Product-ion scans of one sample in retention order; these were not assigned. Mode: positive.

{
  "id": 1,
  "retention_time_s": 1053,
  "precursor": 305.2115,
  "peaks": [[139.0522, 33], [140.0550, 27], [151.0521, 38], [177.0596, 36], [178.0643, 45], [202.0686, 30], [203.0705, 112], [204.0790, 413], [205.0694, 40], [216.0695, 122], [229.0755, 417], [230.0824, 850], [231.0907, 543], [242.0795, 26], [257.0724, 27], [258.0811, 262], [259.0854, 1000], [287.0795, 162]]
}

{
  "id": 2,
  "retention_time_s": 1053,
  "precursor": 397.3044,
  "peaks": [[70.0695, 440], [72.0832, 298], [193.1366, 975], [209.0605, 380], [361.2853, 1000], [361.3054, 667], [379.2861, 341]]
}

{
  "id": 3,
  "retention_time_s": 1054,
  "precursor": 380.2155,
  "peaks": [[109.1044, 84], [120.0867, 117], [121.0994, 88], [123.0555, 178], [127.0768, 121], [128.0858, 121], [165.1011, 155], [178.0592, 197], [178.0728, 107], [179.1299, 72], [221.1158, 478], [290.1833, 137], [327.2125, 97], [336.1751, 246], [336.1893, 1000], [336.2054, 757], [362.2635, 204], [380.2198, 548]]
}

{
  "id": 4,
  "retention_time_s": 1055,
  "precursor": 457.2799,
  "peaks": [[86.1018, 252], [154.0631, 75], [158.0988, 778], [167.0719, 156], [168.0800, 313], [185.1104, 328], [196.0704, 84], [196.0764, 190], [253.1514, 360], [277.2196, 50], [291.1047, 154], [298.1976, 729], [326.1885, 436], [457.2816, 1000]]
}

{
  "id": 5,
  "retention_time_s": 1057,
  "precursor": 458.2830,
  "peaks": [[72.0814, 220], [86.0990, 1000], [125.0945, 386], [158.0984, 596], [186.1131, 823], [214.1020, 252], [245.2012, 540], [327.1719, 780], [458.2886, 369]]
}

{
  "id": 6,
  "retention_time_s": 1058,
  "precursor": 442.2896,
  "peaks": [[120.0812, 69], [198.1145, 177], [212.1310, 412], [233.1584, 384], [396.1412, 1000]]
}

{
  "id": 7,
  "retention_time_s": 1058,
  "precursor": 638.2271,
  "peaks": [[440.1523, 91], [441.1393, 61], [441.1543, 91], [638.2276, 1000]]
}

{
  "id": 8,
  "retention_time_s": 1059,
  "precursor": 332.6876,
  "peaks": [[103.0519, 47], [104.0708, 35], [136.0086, 27], [137.0731, 41], [138.0240, 27], [161.0949, 44], [209.1323, 50], [266.0742, 19], [293.1504, 20], [297.1971, 60], [302.1618, 1000], [310.6769, 82], [324.1746, 229], [332.6844, 106]]
}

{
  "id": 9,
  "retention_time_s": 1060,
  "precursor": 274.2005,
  "peaks": [[91.0555, 31], [121.9879, 72], [157.0988, 27], [159.0176, 110], [171.0364, 86], [173.0442, 158], [183.0411, 88], [201.0463, 1000], [211.1299, 127]]
}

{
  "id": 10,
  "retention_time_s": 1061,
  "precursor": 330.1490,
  "peaks": [[79.0589, 60], [95.0910, 66], [98.9918, 202], [148.0036, 617], [196.0898, 379], [268.1294, 332], [270.1270, 1000], [284.0951, 570], [284.1351, 513]]
}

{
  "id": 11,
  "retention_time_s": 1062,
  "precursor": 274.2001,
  "peaks": [[67.0567, 87], [77.0427, 112], [117.0710, 69], [171.0374, 139], [173.0493, 251], [201.0464, 1000]]
}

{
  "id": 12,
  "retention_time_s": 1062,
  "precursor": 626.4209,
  "peaks": [[185.1341, 10], [298.2122, 118], [329.2198, 69], [349.1107, 28], [512.3422, 34], [608.4235, 112], [626.4244, 1000]]
}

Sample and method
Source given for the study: vinegar
MS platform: Agilent 5977B,  TripleTOF5600
Material: commercial vinegar
Project: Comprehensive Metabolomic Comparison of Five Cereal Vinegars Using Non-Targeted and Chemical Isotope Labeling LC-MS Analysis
